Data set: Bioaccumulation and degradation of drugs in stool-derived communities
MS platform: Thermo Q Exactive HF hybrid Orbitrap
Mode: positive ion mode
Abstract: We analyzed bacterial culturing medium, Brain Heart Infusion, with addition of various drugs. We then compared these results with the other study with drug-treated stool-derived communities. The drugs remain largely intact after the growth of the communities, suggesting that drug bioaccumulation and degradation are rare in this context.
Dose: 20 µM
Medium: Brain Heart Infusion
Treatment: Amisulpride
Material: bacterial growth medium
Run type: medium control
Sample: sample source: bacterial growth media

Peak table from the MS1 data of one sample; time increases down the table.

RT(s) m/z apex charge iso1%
139 427.219 1.8e6 - -
139 437.216 1.7e6 - -
139 375.937 4.5e6 - -
139 377.064 3.9e6 - -
139 131.676 2.1e6 - -
139 293.973 1.6e6 - -
139 377.935 1.5e6 - -
139 465.175 1.4e6 - -
139 459.898 1.3e6 - -
139 249.127 1.2e6 - -
139 543.858 9.1e5 - -
140 132.528 2.6e6 - -
140 173.129 2.6e6 - -
140 524.308 2.0e6 1 38
140 87.094 1.7e6 - -
140 431.232 1.6e6 - -
140 461.025 1.4e6 - -
140 345.185 1.2e6 - -
140 403.149 9.4e5 - -
140 441.234 8.9e5 - -
140 75.032 6.9e5 - -
140 587.319 6.2e5 - -
140 442.266 5.2e5 - -
140 265.112 3.4e6 1 15
140 195.161 1.2e6 - -
140 469.188 8.8e5 - -
140 391.208 7.4e5 - -
140 264.111 6.3e5 - -
140 526.816 4.7e5 - -
140 305.066 1.7e6 - -
140 242.161 1.4e6 - -
140 227.152 1.2e6 - -
141 300.042 1.8e6 - -
141 728.407 6.3e5 - -
141 196.097 2.1e6 - -
141 618.259 1.6e6 - -
141 359.229 9.5e5 - -
141 243.060 7.1e5 - -
141 171.113 7.0e5 - -
141 626.307 5.7e5 - -
141 262.086 4.1e5 - -
142 203.223 3.9e6 - -
142 330.166 3.7e6 - -
142 326.148 2.9e6 - -
142 295.165 2.4e6 - -
142 360.192 1.6e6 - -
142 711.360 1.5e6 - -
142 146.165 1.3e6 - -
142 230.152 1.2e6 - -
142 370.174 1.1e6 - -
142 600.246 8.2e5 - -
142 286.140 8.1e5 - -
142 562.290 7.6e5 - -
142 607.381 6.0e5 - -
142 333.121 5.7e5 - -
142 144.102 3.6e6 - -
142 182.081 3.2e6 - -
142 550.792 2.2e6 2 46
142 368.122 1.8e6 - -
142 588.351 1.8e6 - -
142 160.097 1.8e6 - -
142 270.156 1.6e6 - -
142 239.114 1.3e6 - -
142 384.189 1.3e6 - -
142 204.123 9.9e5 - -
142 366.202 8.9e5 - -
142 397.185 7.1e5 - -
142 213.123 7.1e5 - -
142 235.119 6.7e5 - -
142 171.149 5.2e5 - -
142 425.276 5.2e5 - -
143 360.132 3.8e6 - -
143 212.139 2.8e6 - -
143 209.128 2.7e6 - -
143 461.261 2.3e6 - -
143 318.202 1.9e6 - -
143 356.158 1.6e6 - -
143 479.298 1.1e6 - -
143 102.092 8.8e5 - -
143 102.055 7.7e5 - -
143 379.207 7.7e5 - -
143 80.050 6.7e5 - -
143 242.114 6.7e5 - -
143 313.128 4.0e6 - -
143 320.164 3.3e6 - -
143 326.208 2.8e6 - -
143 617.329 2.3e6 - -
143 132.528 2.1e6 - -
143 131.678 1.9e6 - -
143 839.449 1.8e6 - -
143 104.071 1.7e6 - -
143 358.120 1.5e6 - -
143 591.253 1.3e6 - -
143 199.108 1.0e6 - -
143 689.435 7.5e5 - -
143 585.252 6.0e5 - -
143 117.726 4.4e6 - -
143 329.182 4.2e6 - -
143 553.298 3.6e6 - -
143 275.172 3.3e6 - -
143 346.234 2.4e6 - -
144 821.439 1.8e6 - -
144 249.127 4.0e6 - -
144 443.286 3.5e6 - -
144 236.162 2.1e6 - -
144 118.449 4.3e6 - -
144 462.304 3.6e6 - -
144 257.147 2.9e6 - -
144 140.068 2.2e6 - -
144 281.150 1.9e6 - -
145 614.306 1.8e6 - -
145 62.061 3.9e6 - -
145 292.166 3.8e6 - -
145 70.066 2.5e6 - -
145 405.271 2.2e6 - -
145 417.271 1.8e6 - -
146 600.247 3.0e6 - -
146 326.148 2.8e6 - -
146 673.296 1.8e6 - -
146 300.192 1.8e6 - -
146 64.038 1.0e6 - -
146 805.391 2.8e6 1 41
146 224.139 2.5e6 - -
146 510.329 1.7e6 - -
146 389.240 1.5e6 - -
146 876.401 1.4e6 - -
146 486.293 1.3e6 - -
146 366.203 1.2e6 - -
146 399.261 1.1e6 - -
146 371.229 1.0e6 - -
146 145.097 1.0e6 - -
146 352.187 1.0e6 - -
146 102.055 4.3e6 - -
146 135.028 3.3e6 - -
146 747.338 2.8e6 1 40
146 276.134 2.6e6 - -
146 417.214 2.2e6 1 23
146 146.081 1.9e6 - -
146 553.335 1.8e6 - -
146 141.082 1.8e6 - -
146 518.265 1.6e6 - -
146 320.162 1.5e6 - -
146 106.049 1.1e6 - -
146 610.356 1.1e6 - -
146 357.177 1.0e6 - -
146 419.727 1.0e6 - -
146 241.155 8.9e5 - -
146 371.193 6.3e5 - -
146 231.170 6.0e5 - -
146 172.108 5.8e5 - -
146 133.004 4.3e5 - -
146 815.459 4.2e5 - -
147 151.058 3.1e6 - -
147 195.161 2.9e6 - -
147 242.114 2.1e6 - -
147 221.092 1.9e6 - -
147 61.011 1.7e6 - -
147 306.147 1.7e6 - -
147 87.027 1.5e6 - -
147 450.245 1.5e6 - -
147 254.161 1.4e6 - -
147 554.334 1.1e6 - -
147 157.102 1.1e6 - -
147 151.055 9.5e5 - -
147 88.113 6.9e5 - -
147 112.103 6.3e5 - -
147 166.053 6.3e5 - -
147 442.266 6.2e5 - -
147 235.119 5.6e5 - -
147 364.189 5.6e5 - -
147 444.282 5.4e5 - -
147 403.255 5.4e5 - -
147 456.282 5.4e5 - -
147 382.245 5.0e5 - -
147 370.174 4.6e5 - -
147 359.193 4.6e5 - -
147 304.150 3.5e5 - -
147 796.365 2.0e6 1 55
147 429.271 1.2e6 - -
147 126.103 1.0e6 - -
147 314.208 8.1e5 - -
147 359.229 8.1e5 - -
147 795.424 6.3e5 - -
147 200.164 6.1e5 - -
147 217.118 5.8e5 - -
147 148.043 5.8e5 - -
147 199.108 5.3e5 - -
147 769.484 4.3e5 - -
147 674.353 4.3e5 - -
148 274.176 1.7e6 - -
148 157.097 1.3e6 - -
148 263.172 8.0e5 - -
148 326.705 6.5e5 - -
148 391.209 6.1e5 - -
148 440.251 4.8e5 - -
148 130.050 4.8e5 - -
148 377.192 4.5e5 - -
148 84.266 4.3e5 - -
148 229.093 4.2e5 - -
148 163.349 3.6e5 - -
148 375.213 3.5e5 - -
148 378.203 3.4e6 1 29
148 72.488 2.3e6 - -
148 270.156 1.7e6 - -
148 652.905 1.5e6 - -
148 357.214 1.5e6 - -
148 72.490 1.3e6 - -
148 155.082 1.2e6 - -
148 289.140 1.0e6 - -
148 163.098 9.7e5 - -
148 72.600 7.3e5 - -
148 163.102 7.0e5 - -
148 201.124 6.4e5 - -
148 198.124 6.2e5 - -
148 302.208 5.5e5 - -
148 350.173 5.5e5 - -
148 125.071 4.7e5 - -
148 525.304 4.5e5 - -
148 295.177 4.3e5 - -
148 72.601 4.3e5 - -
148 185.092 3.8e5 - -
148 866.535 3.6e5 - -
149 86.060 2.1e6 - -
149 330.203 2.0e6 1 17
149 472.277 1.7e6 1 24
149 449.240 1.2e6 - -
149 103.087 1.2e6 - -
149 367.150 1.2e6 - -
149 698.408 1.0e6 1 38
149 84.081 1.0e6 - -
149 470.298 1.0e6 - -
149 218.103 8.0e5 - -
149 365.192 7.5e5 - -
149 158.081 7.4e5 - -
149 415.255 6.9e5 - -
149 118.597 6.6e5 - -
149 447.227 5.4e5 - -
149 238.108 4.8e5 - -
149 176.092 4.6e5 - -
149 147.090 4.6e5 - -
149 254.114 4.1e5 - -
149 229.119 4.0e5 - -
149 286.176 4.3e6 1 14
149 659.340 4.0e6 1 35
149 411.260 3.9e6 1 19
149 181.097 3.3e6 1 8
149 130.086 3.1e6 1 7
149 780.391 2.6e6 1 46
149 245.161 2.3e6 - -
149 245.125 1.8e6 1 12
149 187.108 1.6e6 - -
149 546.293 1.5e6 1 40
149 245.150 1.4e6 - -
149 373.245 1.3e6 - -
149 141.066 1.2e6 - -
149 262.119 1.1e6 - -
149 156.077 8.9e5 - -
149 446.261 5.8e5 - -
149 74.931 5.7e5 - -
149 226.119 4.6e5 - -
149 385.208 4.2e5 - -
149 316.150 4.0e5 - -
149 126.055 3.9e5 - -
149 397.245 3.5e5 - -
149 312.192 3.4e5 - -
149 103.055 3.4e5 - -
149 686.399 2.6e6 1 39
149 696.367 2.4e6 - -
149 328.139 1.4e6 - -
149 118.065 1.3e6 - -
149 122.064 1.0e6 - -
149 89.071 1.0e6 - -
149 310.174 8.6e5 - -
149 224.176 8.6e5 - -
149 183.113 8.1e5 - -
149 620.273 7.8e5 - -
149 354.200 7.3e5 - -
149 105.037 6.3e5 - -
149 588.304 4.6e5 - -
149 251.137 3.4e5 - -
149 270.182 3.4e5 - -
150 225.121 3.5e6 - -
150 551.300 2.0e6 2 57
150 243.134 1.7e6 - -
150 573.282 1.5e6 - -
150 222.121 1.2e6 - -
150 562.291 9.7e5 2 59
150 134.113 6.1e5 - -
150 525.267 1.4e6 1 20
150 730.363 1.2e6 1 41
150 259.103 8.1e5 - -
150 641.270 7.6e5 2 63
150 245.090 7.2e5 - -
150 201.087 6.3e5 - -
150 383.078 5.9e5 - -
150 709.256 4.9e5 - -
150 675.263 4.5e5 2 74
150 798.350 4.3e5 - -
151 247.103 1.8e6 - -
151 607.275 1.3e6 2 62
151 547.249 1.2e6 1 27
151 315.090 1.2e6 - -
151 350.121 8.6e5 - -
151 770.851 8.2e5 - -
151 838.838 7.1e5 - -
151 267.072 6.9e5 - -
151 335.059 6.1e5 - -
151 165.014 5.7e5 - -
151 327.090 3.9e5 - -
151 362.020 3.6e6 1 11
151 245.051 3.0e6 - -
151 185.115 2.3e6 1 9
151 294.033 2.0e6 - -
151 313.038 1.9e6 - -
151 381.026 1.5e6 - -
151 634.877 1.3e6 - -
151 702.864 1.0e6 - -
151 132.003 7.4e5 - -
151 703.305 6.0e5 1 35
151 569.231 5.9e5 - -
151 449.013 5.8e5 - -
151 497.995 5.5e5 - -
151 215.127 5.1e5 - -
151 236.112 4.1e5 - -
151 372.103 3.5e5 - -
151 434.000 4.7e6 1 10
151 498.902 3.9e6 1 8
151 501.988 3.2e6 1 13
151 87.044 2.9e6 - -
151 566.889 2.4e6 - -
151 569.975 1.7e6 - -
151 176.066 1.4e6 - -
151 136.076 1.2e6 - -
151 430.008 1.1e6 - -
151 637.962 1.1e6 - -
151 165.055 9.8e5 - -
151 301.111 9.2e5 - -
151 437.086 9.0e5 - -
151 218.152 7.2e5 - -
151 705.951 6.3e5 - -
151 573.061 6.2e5 - -
151 369.099 6.0e5 - -
151 505.074 5.9e5 - -
151 105.043 4.7e5 - -
151 773.937 4.6e5 - -
151 203.077 4.5e5 - -
151 577.227 4.1e5 1 41
151 123.044 3.4e5 - -
152 170.101 9.6e5 - -
152 206.040 7.9e5 - -
152 80.131 7.9e5 - -
152 523.212 5.2e5 - -
152 146.118 4.7e6 1 10
152 117.074 3.7e6 1 13
152 126.137 3.4e6 1 9
152 70.066 2.4e6 - -
152 399.235 9.7e5 - -
153 148.035 4.0e6 - -
153 301.075 3.3e6 - -
153 228.022 2.8e6 - -
153 377.976 2.7e6 1 10
153 296.009 2.2e6 - -
153 497.204 2.0e6 1 24
153 236.072 1.6e6 - -
153 216.022 1.6e6 - -
153 445.964 1.5e6 - -
153 180.074 1.5e6 - -
153 255.132 1.5e6 - -
153 369.062 1.3e6 - -
153 277.114 1.3e6 - -
153 249.085 1.2e6 - -
153 521.160 1.1e6 - -
153 513.952 1.1e6 - -
153 491.250 1.1e6 1 32
153 376.187 9.9e5 - -
153 313.075 9.2e5 - -
153 345.101 8.9e5 - -
153 363.997 8.6e5 - -
153 331.086 7.9e5 - -
153 104.066 7.7e5 - -
153 394.159 6.5e5 - -
153 304.125 6.3e5 - -
153 338.119 6.3e5 - -
153 284.010 6.1e5 - -
153 589.147 6.1e5 - -
153 437.050 6.1e5 - -
153 381.062 6.0e5 - -
153 519.186 5.6e5 - -
153 513.233 5.5e5 - -
153 648.262 5.2e5 - -
153 541.168 5.0e5 - -
153 398.128 5.0e5 - -
153 449.050 4.5e5 - -
153 252.096 4.3e5 - -
153 265.060 4.0e5 - -
153 300.192 3.5e5 - -
153 475.223 3.0e6 1 29
153 499.178 2.3e6 1 21
153 318.203 1.0e6 - -
153 402.235 9.3e5 - -
